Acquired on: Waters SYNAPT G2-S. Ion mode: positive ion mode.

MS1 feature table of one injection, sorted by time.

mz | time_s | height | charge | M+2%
160.950 | 325 | 2.1e2 | - | -
790.045 | 325 | 2.1e2 | - | -
199.104 | 325 | 1.0e2 | - | -
185.815 | 325 | 1.0e2 | - | -
114.928 | 327 | 1.7e2 | - | -
155.095 | 327 | 2.7e2 | - | -
231.032 | 327 | 2.2e2 | - | -
103.916 | 327 | 2.0e2 | - | -
157.942 | 327 | 1.7e2 | - | -
150.855 | 327 | 1.6e2 | - | -
597.439 | 327 | 1.5e2 | - | -
230.803 | 328 | 3.5e2 | - | -
138.936 | 328 | 2.7e2 | - | -
125.938 | 328 | 2.3e2 | - | -
187.024 | 328 | 1.1e2 | - | -
243.789 | 328 | 1.0e2 | - | -
110.918 | 329 | 1.8e2 | - | -
131.899 | 329 | 1.2e2 | - | -
144.025 | 329 | 3.4e2 | - | -
347.684 | 329 | 1.3e2 | - | -
133.877 | 329 | 7.0e1 | - | -
258.786 | 330 | 3.1e2 | - | -
140.906 | 330 | 1.2e2 | - | -
169.842 | 330 | 2.9e2 | - | -
138.911 | 330 | 2.6e2 | - | -
275.783 | 330 | 2.3e2 | - | -
309.818 | 330 | 1.3e2 | - | -
191.069 | 331 | 1.7e2 | - | -
279.757 | 331 | 1.6e2 | - | -
179.921 | 331 | 1.6e2 | - | -
688.896 | 331 | 1.1e2 | - | -
395.523 | 331 | 3.2e2 | - | -
128.922 | 331 | 2.0e2 | - | -
196.837 | 331 | 1.5e2 | - | -
90.942 | 331 | 1.2e2 | - | -
131.880 | 332 | 2.8e2 | - | -
142.904 | 332 | 1.1e2 | - | -
215.043 | 332 | 1.1e2 | - | -
144.024 | 333 | 5.2e2 | - | -
103.969 | 333 | 4.7e2 | - | -
192.856 | 333 | 1.7e2 | - | -
96.935 | 333 | 1.3e2 | - | -
225.825 | 333 | 1.1e2 | - | -
112.009 | 333 | 8.4e1 | - | -
115.919 | 333 | 4.2e2 | - | -
247.798 | 333 | 3.1e2 | - | -
300.957 | 333 | 2.9e2 | - | -
201.808 | 333 | 2.9e2 | - | -
605.047 | 333 | 2.1e2 | - | -
185.852 | 333 | 1.5e2 | - | -
597.446 | 333 | 1.4e2 | - | -
210.853 | 333 | 1.3e2 | - | -
140.013 | 333 | 1.0e2 | - | -
202.815 | 333 | 9.3e1 | - | -
114.927 | 334 | 3.3e2 | - | -
194.042 | 334 | 3.2e2 | - | -
262.758 | 334 | 2.9e2 | - | -
191.843 | 334 | 1.6e2 | - | -
98.933 | 334 | 1.3e2 | - | -
218.844 | 335 | 5.1e2 | - | -
347.939 | 335 | 2.4e2 | - | -
95.936 | 335 | 1.5e2 | - | -
124.908 | 335 | 1.6e2 | - | -
199.103 | 335 | 1.5e2 | - | -
171.083 | 336 | 4.3e2 | - | -
214.835 | 336 | 3.3e2 | - | -
179.921 | 336 | 2.4e2 | - | -
165.849 | 336 | 2.2e2 | - | -
125.937 | 336 | 2.1e2 | - | -
118.041 | 336 | 1.7e2 | - | -
194.861 | 336 | 1.1e2 | - | -
144.025 | 336 | 2.9e2 | - | -
624.892 | 336 | 2.6e2 | - | -
371.393 | 336 | 2.5e2 | - | -
159.907 | 336 | 1.0e2 | - | -
344.448 | 337 | 4.0e2 | - | -
623.891 | 337 | 3.7e2 | 2 | -
114.048 | 337 | 2.8e2 | - | -
363.414 | 337 | 2.7e2 | - | -
215.004 | 337 | 1.5e2 | - | -
150.070 | 337 | 9.5e1 | - | -
161.035 | 337 | 2.2e2 | - | -
412.604 | 337 | 1.1e2 | - | -
112.925 | 337 | 9.4e1 | - | -
55.913 | 337 | 8.9e1 | - | -
97.954 | 337 | 8.8e1 | - | -
687.889 | 337 | 3.9e2 | - | -
160.949 | 337 | 2.5e2 | - | -
265.026 | 337 | 1.7e2 | - | -
616.411 | 338 | 3.0e2 | - | -
148.966 | 338 | 2.5e2 | - | -
136.060 | 338 | 1.6e2 | - | -
170.033 | 338 | 1.3e2 | - | -
182.891 | 340 | 4.5e2 | - | -
99.931 | 340 | 3.0e2 | - | -
188.865 | 340 | 2.8e2 | - | -
279.755 | 340 | 2.6e2 | - | -
275.781 | 340 | 2.2e2 | - | -
321.005 | 340 | 1.3e2 | - | -
250.803 | 340 | 1.2e2 | - | -
140.908 | 341 | 2.0e2 | - | -
219.811 | 341 | 1.5e2 | - | -
177.059 | 341 | 1.4e2 | - | -
155.983 | 341 | 3.5e2 | - | -
209.899 | 341 | 2.0e2 | - | -
140.016 | 341 | 1.9e2 | - | -
125.916 | 341 | 1.5e2 | - | -
154.907 | 341 | 1.1e2 | - | -
139.909 | 342 | 1.4e2 | - | -
144.928 | 342 | 1.4e2 | - | -
303.764 | 342 | 1.3e2 | - | -
279.759 | 342 | 1.2e2 | - | -
100.074 | 342 | 1.0e2 | - | -
210.848 | 342 | 9.2e1 | - | -
129.958 | 342 | 1.7e2 | - | -
149.849 | 342 | 1.2e2 | - | -
158.995 | 342 | 1.1e2 | - | -
143.903 | 342 | 2.0e2 | - | -
429.073 | 342 | 1.7e2 | - | -
138.936 | 342 | 1.3e2 | - | -
87.911 | 342 | 1.3e2 | - | -
142.907 | 342 | 1.1e2 | - | -
168.889 | 342 | 1.0e2 | - | -
131.899 | 343 | 2.5e2 | - | -
790.042 | 343 | 2.3e2 | - | -
150.856 | 343 | 2.0e2 | - | -
229.052 | 343 | 1.1e2 | - | -
249.061 | 343 | 6.6e2 | - | -
283.064 | 343 | 3.2e2 | - | -
215.006 | 343 | 1.8e2 | - | -
225.022 | 343 | 1.6e2 | - | -
197.838 | 343 | 1.1e2 | - | -
347.935 | 344 | 5.8e2 | - | -
597.447 | 344 | 3.1e2 | - | -
131.879 | 344 | 1.9e2 | - | -
124.908 | 344 | 1.7e2 | - | -
172.982 | 344 | 1.7e2 | - | -
185.850 | 344 | 1.4e2 | - | -
234.843 | 344 | 1.3e2 | - | -
189.862 | 344 | 1.1e2 | - | -
181.853 | 344 | 1.0e2 | - | -
370.891 | 344 | 3.2e2 | - | -
307.741 | 344 | 2.9e2 | - | -
121.925 | 344 | 1.7e2 | - | -
109.927 | 344 | 1.7e2 | - | -
60.963 | 344 | 1.1e2 | - | -
196.836 | 344 | 1.5e2 | - | -
117.914 | 345 | 1.6e2 | - | -
371.398 | 345 | 1.6e2 | - | -
133.034 | 345 | 1.4e2 | - | -
214.834 | 346 | 3.3e2 | - | -
116.931 | 346 | 2.1e2 | - | -
100.074 | 346 | 1.3e2 | - | -
92.931 | 346 | 1.3e2 | - | -
305.041 | 346 | 4.0e2 | - | -
223.821 | 346 | 3.1e2 | - | -
178.058 | 346 | 1.3e2 | - | -
139.934 | 347 | 5.7e2 | - | -
142.903 | 347 | 1.3e2 | - | -
125.938 | 347 | 4.6e2 | - | -
192.864 | 347 | 1.4e2 | - | -
295.721 | 347 | 1.3e2 | - | -
160.949 | 348 | 2.3e2 | - | -
300.957 | 348 | 2.3e2 | - | -
149.849 | 348 | 2.1e2 | - | -
275.784 | 348 | 2.1e2 | - | -
187.852 | 348 | 2.0e2 | - | -
138.918 | 348 | 1.8e2 | - | -
139.909 | 348 | 1.5e2 | - | -
218.843 | 349 | 4.5e2 | - | -
363.414 | 349 | 3.1e2 | - | -
98.933 | 349 | 1.3e2 | - | -
101.925 | 349 | 1.2e2 | - | -
130.109 | 349 | 4.5e2 | - | -
94.929 | 349 | 3.1e2 | - | -
219.813 | 349 | 2.6e2 | - | -
140.013 | 349 | 2.6e2 | - | -
100.894 | 349 | 2.0e2 | - | -
89.038 | 349 | 1.7e2 | - | -
97.923 | 349 | 1.5e2 | - | -
790.032 | 349 | 1.2e2 | - | -
249.064 | 350 | 3.0e2 | - | -
98.946 | 350 | 1.7e2 | - | -
186.883 | 350 | 1.1e2 | - | -
245.800 | 350 | 1.1e2 | - | -
201.033 | 350 | 1.9e2 | - | -
157.942 | 350 | 1.7e2 | - | -
413.104 | 350 | 1.6e2 | - | -
427.871 | 350 | 1.5e2 | - | -
218.970 | 352 | 3.7e2 | - | -
143.904 | 352 | 2.1e2 | - | -
138.910 | 353 | 1.9e2 | - | -
279.754 | 353 | 1.4e2 | - | -
275.778 | 353 | 1.3e2 | - | -
230.801 | 353 | 4.0e2 | - | -
395.524 | 353 | 2.2e2 | - | -
140.905 | 353 | 2.1e2 | - | -
616.413 | 353 | 2.0e2 | - | -
210.853 | 353 | 1.4e2 | - | -
166.895 | 353 | 1.3e2 | - | -
